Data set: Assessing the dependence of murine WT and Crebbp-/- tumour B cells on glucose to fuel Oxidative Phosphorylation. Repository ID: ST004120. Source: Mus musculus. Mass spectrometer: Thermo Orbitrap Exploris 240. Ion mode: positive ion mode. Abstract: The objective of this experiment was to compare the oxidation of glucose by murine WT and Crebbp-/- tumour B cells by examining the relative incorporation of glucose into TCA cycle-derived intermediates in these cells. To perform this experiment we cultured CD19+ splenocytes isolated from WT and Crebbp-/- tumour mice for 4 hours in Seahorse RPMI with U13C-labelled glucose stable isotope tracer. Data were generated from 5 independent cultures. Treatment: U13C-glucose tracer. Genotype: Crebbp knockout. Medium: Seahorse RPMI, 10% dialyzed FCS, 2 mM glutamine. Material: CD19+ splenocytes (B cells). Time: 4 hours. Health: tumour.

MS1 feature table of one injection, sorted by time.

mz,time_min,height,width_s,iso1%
103.087,0.08,6.6e5,4,-
98.071,0.08,2.7e5,4,-
101.071,0.08,1.7e5,4,-
85.076,0.19,8.8e5,6,-
103.087,0.19,5.7e5,5,-
98.071,0.19,2.8e5,4,-
101.071,0.19,1.9e5,4,-
832.241,0.29,4.6e4,13,-
194.118,0.30,5.4e5,7,-
194.085,0.40,8.7e5,17,-
330.264,0.51,4.7e4,29,-
128.954,0.57,4.8e4,34,-
194.118,0.59,6.6e5,8,-
295.227,0.60,4.9e4,31,-
194.085,0.65,9.0e5,13,-
215.094,0.65,1.3e5,28,-
85.076,0.68,8.7e5,6,-
103.087,0.68,6.3e5,4,-
98.071,0.68,5.8e5,4,-
124.087,0.68,1.6e5,8,-
87.055,0.68,5.8e4,17,-
97.076,0.68,5.4e4,7,-
212.105,0.71,1.2e5,6,-
194.118,0.74,7.3e5,11,-
183.194,0.76,1.1e5,38,-
215.094,0.77,1.3e5,22,-
551.211,0.82,1.0e5,41,-
551.708,0.88,6.6e4,32,-
194.085,0.90,9.0e5,26,-
182.190,0.91,7.8e5,49,-
194.118,0.91,7.2e5,8,-
760.221,0.91,4.7e4,39,-
98.071,0.96,4.1e5,4,-
101.071,0.96,2.0e5,4,-
124.087,0.96,1.6e5,5,-
87.055,0.96,8.0e4,6,-
456.156,0.98,7.8e4,13,-
867.341,1.02,5.6e4,20,-
656.754,1.05,5.4e4,47,-
212.103,1.09,2.0e5,14,-
186.124,1.13,5.8e5,26,-
426.182,1.13,4.6e4,5,-
213.092,1.16,1.6e5,9,-
771.516,1.16,1.2e5,6,-
309.181,1.16,5.0e4,11,-
330.155,1.16,4.8e4,6,-
792.575,1.18,6.9e5,4,55
280.121,1.18,3.6e5,7,-
505.222,1.18,2.1e5,6,-
422.185,1.18,2.1e5,6,-
421.200,1.18,1.1e5,6,-
396.169,1.18,1.0e5,7,-
438.179,1.18,1.0e5,4,-
410.185,1.18,9.3e4,4,-
615.262,1.18,9.0e4,4,-
196.080,1.18,8.6e4,6,-
314.179,1.18,8.1e4,7,-
814.561,1.19,6.4e5,6,51
887.565,1.19,5.4e5,6,43
577.519,1.19,4.2e5,6,42
784.513,1.19,3.2e5,6,-
212.090,1.19,3.0e5,6,-
92.950,1.19,2.9e5,5,-
816.577,1.19,2.5e5,4,45
215.094,1.19,2.3e5,14,-
380.174,1.19,1.7e5,7,-
603.535,1.19,1.7e5,5,-
860.542,1.19,1.6e5,4,-
339.290,1.19,1.4e5,5,-
599.504,1.19,1.4e5,6,-
93.061,1.19,1.4e5,4,-
822.529,1.19,1.3e5,6,-
87.616,1.19,1.1e5,5,-
864.576,1.19,1.0e5,3,-
762.528,1.21,9.7e5,7,46
627.535,1.21,6.9e5,6,48
834.529,1.21,4.7e5,6,77
786.530,1.21,4.1e5,6,44
880.592,1.21,3.4e5,13,63
89.842,1.21,3.0e5,18,-
859.533,1.21,1.4e5,5,-
862.560,1.21,1.2e5,4,70
888.597,1.21,1.0e5,4,-
670.468,1.22,6.5e5,7,45
760.514,1.22,4.8e5,11,44
698.500,1.22,4.1e5,5,48
351.243,1.22,4.1e5,16,-
776.233,1.22,2.1e5,7,-
680.480,1.22,1.9e5,6,-
625.520,1.22,1.8e5,8,-
87.838,1.22,1.6e5,11,-
83.281,1.22,1.3e5,5,-
72.704,1.24,9.0e5,10,-
536.166,1.24,8.6e5,16,-
684.203,1.24,6.5e5,13,-
757.585,1.24,5.7e5,15,-
70.927,1.24,5.2e5,9,-
538.520,1.24,4.5e5,12,-
822.602,1.24,3.6e5,16,-
628.196,1.24,3.5e5,8,-
83.170,1.24,3.5e5,14,-
628.552,1.24,3.3e5,6,46
816.554,1.24,2.9e5,10,-
72.815,1.24,2.7e5,9,-
84.947,1.24,2.4e5,14,-
686.202,1.24,2.3e5,15,-
81.618,1.24,2.1e5,21,-
88.062,1.24,2.0e5,14,-
630.193,1.24,1.8e5,7,-
734.498,1.24,1.6e5,7,-
85.172,1.24,1.4e5,10,-
81.395,1.25,1.0e6,4,-
771.564,1.25,9.0e5,16,-
728.560,1.25,5.6e5,8,53
727.548,1.25,5.3e5,14,-
532.278,1.25,4.8e5,14,-
425.775,1.25,4.4e5,12,65
856.586,1.25,3.7e5,12,56
690.507,1.25,3.6e5,15,-
463.131,1.25,3.4e5,9,-
702.214,1.25,3.4e5,8,56
772.529,1.25,3.1e5,15,-
526.362,1.25,3.0e5,7,-
85.395,1.25,2.7e5,15,-
629.195,1.25,2.6e5,9,-
818.569,1.25,2.6e5,12,-
538.163,1.25,2.5e5,13,-
646.614,1.25,1.8e5,11,-
83.618,1.25,1.5e5,6,-
71.038,1.25,1.5e5,6,-
82.281,1.25,1.4e5,9,-
87.064,1.27,1.0e6,5,-
392.288,1.27,6.7e5,13,-
854.570,1.27,6.3e5,10,50
719.543,1.27,6.0e5,20,-
704.559,1.27,5.4e5,19,48
554.176,1.27,5.2e5,10,52
297.083,1.27,2.2e5,7,-
738.508,1.27,2.1e5,26,-
83.394,1.27,1.9e5,12,-
810.681,1.27,1.5e5,5,-
796.586,1.28,1.0e6,19,56
804.554,1.28,9.6e5,13,-
90.067,1.28,9.4e5,5,13
257.185,1.28,7.7e5,13,-
89.619,1.28,7.4e5,14,-
858.601,1.28,7.4e5,9,42
89.955,1.28,5.2e5,14,-
685.204,1.28,4.5e5,12,-
480.158,1.28,4.2e5,11,-
84.844,1.28,4.1e5,5,-
389.112,1.28,4.0e5,12,-
87.175,1.28,3.6e5,16,-
89.731,1.28,3.4e5,14,-
84.733,1.28,3.3e5,5,-
817.595,1.28,3.2e5,12,-
226.993,1.28,3.2e5,19,-
743.579,1.28,2.9e5,11,-
756.576,1.28,2.8e5,10,-
779.542,1.28,2.5e5,16,-
90.066,1.28,2.4e5,15,-
92.510,1.28,2.1e5,16,-
299.258,1.28,1.5e5,9,-
764.558,1.28,1.5e5,10,-
196.147,1.28,1.4e5,10,-
754.540,1.30,6.8e5,15,56
758.525,1.30,4.8e5,15,42
678.508,1.30,3.4e5,9,-
371.102,1.30,3.4e5,8,-
790.576,1.30,3.3e5,16,63
85.399,1.30,2.8e5,16,-
767.579,1.30,2.5e5,11,-
263.684,1.30,2.4e5,9,-
90.956,1.30,2.4e5,14,-
711.556,1.30,2.1e5,10,-
804.591,1.30,2.0e5,9,-
700.572,1.30,1.9e5,17,-
89.954,1.30,1.9e5,17,-
539.523,1.30,1.7e5,6,-
195.643,1.30,1.7e5,5,-
86.728,1.30,1.6e5,11,-
842.646,1.30,1.6e5,15,-
92.958,1.30,1.6e5,9,-
86.285,1.30,1.3e5,8,-
87.064,1.31,1.0e6,10,-
82.956,1.31,8.4e5,6,-
87.288,1.31,7.4e5,16,-
743.543,1.31,7.3e5,16,-
815.637,1.31,5.0e5,19,-
721.594,1.31,4.9e5,9,-
860.617,1.31,4.8e5,16,62
90.179,1.31,4.4e5,16,-
862.632,1.31,4.3e5,11,-
351.578,1.31,4.0e5,9,-
88.290,1.31,4.0e5,15,-
816.591,1.31,3.7e5,14,-
662.573,1.31,3.5e5,15,-
81.954,1.31,2.6e5,17,-
88.066,1.31,2.5e5,16,-
820.586,1.31,2.3e5,20,71
